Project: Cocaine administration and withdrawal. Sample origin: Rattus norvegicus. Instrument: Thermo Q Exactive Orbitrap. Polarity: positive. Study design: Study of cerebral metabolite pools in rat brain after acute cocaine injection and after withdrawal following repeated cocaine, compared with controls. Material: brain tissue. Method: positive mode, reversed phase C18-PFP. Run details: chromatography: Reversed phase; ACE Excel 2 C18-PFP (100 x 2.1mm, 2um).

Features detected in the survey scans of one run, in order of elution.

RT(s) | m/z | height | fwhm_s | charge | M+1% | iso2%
271 | 522.7 | 3.7e4 | 2 | - | - | -
271 | 932.3 | 3.5e4 | 2 | - | - | -
271 | 861.4 | 3.1e4 | 3 | 1 | 81 | -
271 | 210.2 | 1.4e5 | 2 | - | - | -
271 | 838.8 | 1.3e5 | 2 | - | - | -
271 | 830.5 | 1.2e5 | 2 | 1 | 45 | 21
271 | 839.7 | 1.1e5 | 2 | - | - | -
271 | 535.8 | 8.4e4 | 3 | - | - | -
271 | 449.4 | 6.7e4 | 2 | - | - | -
271 | 527.1 | 6.2e4 | 2 | - | - | -
271 | 257.9 | 5.7e4 | 4 | - | - | -
271 | 433.3 | 5.5e4 | 2 | 1 | 37 | -
271 | 542.6 | 5.4e4 | 3 | 1 | 34 | -
271 | 708.2 | 4.7e4 | 2 | - | - | -
271 | 531.5 | 4.5e4 | 3 | 1 | 52 | -
271 | 841.7 | 4.0e4 | 2 | - | - | -
271 | 232.2 | 3.9e4 | 5 | - | - | -
271 | 709.0 | 3.5e4 | 2 | - | - | -
271 | 715.5 | 3.5e4 | 2 | - | - | -
271 | 717.5 | 3.3e4 | 2 | - | - | -
271 | 321.1 | 3.2e4 | 3 | - | - | -
272 | 728.6 | 7.9e4 | 2 | - | - | -
272 | 536.2 | 6.1e4 | 4 | 1 | 44 | -
272 | 546.7 | 5.6e4 | 3 | - | - | -
272 | 231.2 | 4.8e4 | 2 | - | - | -
272 | 134.2 | 4.1e4 | 2 | - | - | -
272 | 340.1 | 3.8e4 | 4 | - | - | -
272 | 547.5 | 3.7e4 | 2 | - | - | -
272 | 538.2 | 6.1e4 | 2 | - | - | -
272 | 548.6 | 4.1e4 | 2 | - | - | -
272 | 283.1 | 3.5e4 | 5 | - | - | -
273 | 557.8 | 9.6e4 | 2 | - | - | -
273 | 553.4 | 6.0e4 | 2 | 1 | 27 | -
273 | 795.3 | 3.7e4 | 2 | - | - | -
273 | 330.9 | 1.3e5 | 2 | - | - | -
273 | 568.8 | 8.9e4 | 2 | - | - | -
273 | 758.0 | 5.6e4 | 3 | - | - | -
273 | 560.1 | 5.3e4 | 2 | - | - | -
273 | 332.0 | 5.0e4 | 2 | - | - | -
273 | 315.2 | 4.4e4 | 3 | - | - | -
273 | 268.2 | 3.9e4 | 7 | - | - | -
273 | 555.8 | 3.5e4 | 3 | - | - | -
274 | 331.1 | 9.3e4 | 4 | - | - | -
274 | 314.2 | 6.7e4 | 3 | - | - | -
274 | 575.5 | 6.4e4 | 2 | 1 | 45 | -
274 | 330.1 | 5.8e4 | 4 | - | - | -
274 | 585.5 | 5.0e4 | 3 | - | - | -
274 | 571.2 | 4.0e4 | 3 | - | - | -
274 | 895.0 | 6.9e4 | 3 | 1 | 71 | -
274 | 772.6 | 5.9e4 | 2 | - | - | -
274 | 580.4 | 4.3e4 | 2 | - | - | -
274 | 925.9 | 4.2e4 | 2 | - | - | -
274 | 472.0 | 3.8e4 | 3 | - | - | -
274 | 471.1 | 3.4e4 | 2 | - | - | -
275 | 256.0 | 1.4e5 | 2 | - | - | -
275 | 895.3 | 1.0e5 | 2 | 1 | 48 | 27
275 | 889.7 | 7.3e4 | 2 | 1 | 42 | 24
275 | 590.4 | 4.6e4 | 2 | - | - | -
275 | 479.5 | 4.6e4 | 4 | - | - | -
275 | 586.3 | 4.4e4 | 2 | - | - | -
275 | 900.8 | 4.3e4 | 4 | - | - | -
275 | 336.1 | 4.1e4 | 2 | - | - | -
275 | 261.2 | 4.1e4 | 3 | - | - | -
275 | 579.5 | 3.9e4 | 3 | - | - | -
275 | 835.2 | 3.3e4 | 4 | - | - | -
275 | 192.2 | 1.2e5 | 2 | - | - | -
275 | 827.5 | 1.1e5 | 3 | 1 | 24 | -
275 | 821.9 | 1.0e5 | 2 | - | - | -
275 | 591.0 | 8.1e4 | 2 | - | - | -
275 | 596.4 | 7.7e4 | 2 | 1 | 58 | -
275 | 832.9 | 5.9e4 | 2 | 1 | 58 | -
275 | 582.5 | 4.8e4 | 2 | - | - | -
275 | 902.7 | 4.6e4 | 3 | - | - | -
275 | 588.8 | 4.3e4 | 3 | - | - | -
275 | 255.1 | 4.2e4 | 2 | - | - | -
275 | 481.6 | 3.2e4 | 3 | - | - | -
276 | 606.1 | 1.4e5 | 2 | 1 | 40 | -
276 | 488.5 | 5.9e4 | 2 | - | - | -
276 | 827.2 | 4.9e4 | 2 | 1 | 54 | -
276 | 480.2 | 4.0e4 | 4 | - | - | -
276 | 489.5 | 3.4e4 | 3 | - | - | -
276 | 822.5 | 3.4e4 | 2 | - | - | -
276 | 497.3 | 8.4e4 | 2 | 1 | 41 | 27
276 | 612.8 | 6.1e4 | 2 | - | - | -
276 | 604.2 | 4.9e4 | 3 | - | - | -
276 | 843.3 | 3.9e4 | 2 | - | - | -
276 | 608.8 | 3.6e4 | 2 | - | - | -
276 | 617.0 | 8.4e4 | 3 | - | - | -
276 | 406.3 | 5.3e4 | 3 | - | - | -
276 | 608.4 | 4.8e4 | 2 | - | - | -
276 | 816.7 | 3.8e4 | 2 | 1 | 48 | -
276 | 599.8 | 3.4e4 | 2 | - | - | -
276 | 492.4 | 3.0e4 | 2 | - | - | -
277 | 628.1 | 1.1e5 | 2 | - | - | -
277 | 506.1 | 1.1e5 | 2 | 1 | 53 | -
277 | 630.0 | 5.6e4 | 3 | - | - | -
277 | 624.3 | 5.0e4 | 3 | 1 | 31 | -
277 | 627.6 | 4.4e4 | 4 | - | - | -
277 | 623.4 | 4.3e4 | 3 | - | - | -
277 | 615.3 | 3.7e4 | 2 | - | - | -
